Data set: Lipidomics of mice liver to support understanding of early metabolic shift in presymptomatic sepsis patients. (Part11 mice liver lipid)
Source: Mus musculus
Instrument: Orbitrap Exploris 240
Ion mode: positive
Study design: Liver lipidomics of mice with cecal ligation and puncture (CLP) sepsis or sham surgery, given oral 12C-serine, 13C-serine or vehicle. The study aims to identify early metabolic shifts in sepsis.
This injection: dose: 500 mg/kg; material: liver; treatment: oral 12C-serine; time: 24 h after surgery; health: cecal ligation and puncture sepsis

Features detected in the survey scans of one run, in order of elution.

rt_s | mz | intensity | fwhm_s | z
33 | 291.163 | 1.4e6 | 3 | 2
33 | 221.170 | 1.3e6 | 3 | 2
33 | 276.158 | 1.2e6 | 3 | 2
33 | 241.215 | 5.5e5 | 3 | -
33 | 284.156 | 2.6e5 | 3 | -
33 | 299.161 | 1.9e5 | 3 | -
33 | 315.204 | 1.7e5 | 3 | -
33 | 256.850 | 8.0e5 | 2 | -
33 | 362.759 | 8.0e5 | 3 | -
33 | 441.332 | 6.5e5 | 3 | -
33 | 258.110 | 5.3e5 | 3 | -
33 | 469.363 | 4.4e5 | 3 | 1
33 | 235.185 | 4.3e5 | 3 | -
33 | 265.196 | 2.7e5 | 3 | -
34 | 346.222 | 1.1e6 | 3 | -
34 | 768.537 | 9.0e5 | 3 | 1
34 | 393.153 | 7.9e5 | 3 | -
34 | 265.112 | 7.2e5 | 3 | -
34 | 239.248 | 3.7e5 | 3 | -
34 | 629.401 | 3.5e5 | 3 | -
34 | 432.280 | 3.3e5 | 3 | -
34 | 564.359 | 2.4e5 | 3 | -
34 | 652.411 | 1.5e5 | 3 | -
34 | 258.170 | 1.5e5 | 3 | -
34 | 476.306 | 3.3e5 | 2 | -
34 | 388.254 | 3.2e5 | 2 | -
34 | 344.228 | 2.4e5 | 3 | -
34 | 327.201 | 2.1e5 | 3 | -
35 | 239.149 | 6.5e5 | 2 | -
35 | 304.896 | 2.5e5 | 5 | -
39 | 292.263 | 1.0e6 | 3 | -
39 | 256.091 | 1.0e6 | 2 | -
39 | 219.174 | 9.8e5 | 3 | -
40 | 442.337 | 7.6e5 | 3 | -
41 | 348.201 | 8.1e5 | 3 | -
41 | 228.196 | 3.6e5 | 3 | -
42 | 287.149 | 8.2e5 | 3 | -
42 | 252.079 | 5.9e5 | 3 | -
42 | 304.175 | 1.4e6 | 3 | -
42 | 310.026 | 8.7e5 | 3 | -
42 | 263.085 | 8.2e5 | 3 | -
42 | 445.971 | 4.6e5 | 3 | -
44 | 282.905 | 5.5e5 | 18 | -
44 | 441.208 | 1.4e6 | 3 | -
44 | 486.266 | 1.1e6 | 5 | -
44 | 341.089 | 7.1e5 | 3 | -
44 | 214.918 | 6.0e5 | 20 | -
45 | 502.280 | 1.0e6 | 3 | -
45 | 277.107 | 1.0e6 | 3 | -
45 | 483.249 | 7.7e5 | 3 | -
45 | 483.647 | 7.0e5 | 7 | 3
45 | 227.449 | 6.7e5 | 4 | -
45 | 476.265 | 5.9e5 | 7 | -
46 | 500.302 | 7.6e5 | 3 | -
46 | 297.133 | 3.9e5 | 5 | -
46 | 219.712 | 3.2e5 | 11 | -
46 | 208.072 | 8.8e5 | 2 | -
46 | 996.601 | 7.9e5 | 3 | -
47 | 725.468 | 6.1e5 | 3 | -
47 | 367.104 | 5.3e5 | 2 | -
47 | 530.311 | 5.1e5 | 3 | -
47 | 350.892 | 2.8e5 | 13 | -
47 | 458.289 | 2.6e5 | 3 | -
48 | 295.101 | 2.1e5 | 3 | -
48 | 513.300 | 1.8e5 | 2 | -
48 | 281.111 | 3.5e5 | 3 | -
48 | 429.227 | 2.8e5 | 3 | -
48 | 274.274 | 2.3e5 | 5 | -
48 | 438.379 | 1.5e5 | 14 | -
48 | 547.247 | 1.2e5 | 3 | -
49 | 390.219 | 6.3e5 | 2 | 1
49 | 455.785 | 5.3e5 | 3 | -
49 | 910.563 | 4.3e5 | 3 | 1
49 | 222.113 | 2.4e5 | 13 | -
49 | 681.948 | 1.7e5 | 5 | 1
49 | 454.968 | 1.3e5 | 3 | -
49 | 288.290 | 2.1e5 | 6 | -
50 | 399.217 | 2.3e5 | 4 | 1
50 | 335.133 | 1.2e5 | 4 | -
51 | 253.180 | 6.2e5 | 3 | -
51 | 472.306 | 2.9e5 | 3 | 1
51 | 288.253 | 2.6e5 | 3 | -
51 | 570.283 | 1.7e5 | 3 | -
52 | 307.033 | 2.4e5 | 4 | -
52 | 414.373 | 2.4e5 | 3 | -
52 | 755.469 | 1.8e5 | 3 | 1
52 | 533.284 | 1.7e5 | 4 | 1
52 | 726.385 | 1.2e5 | 4 | -
52 | 470.290 | 1.3e6 | 3 | 1
52 | 397.201 | 5.0e5 | 3 | 1
52 | 414.228 | 3.9e5 | 3 | 1
52 | 566.325 | 3.8e5 | 3 | 1
52 | 792.567 | 2.6e5 | 3 | 1
52 | 339.153 | 1.8e5 | 6 | 1
52 | 442.259 | 1.8e5 | 3 | -
52 | 263.128 | 1.7e5 | 3 | -
52 | 452.322 | 1.7e5 | 3 | -
52 | 283.126 | 1.5e5 | 4 | -
52 | 1279.777 | 1.3e5 | 3 | 1
52 | 514.395 | 1.2e5 | 14 | -
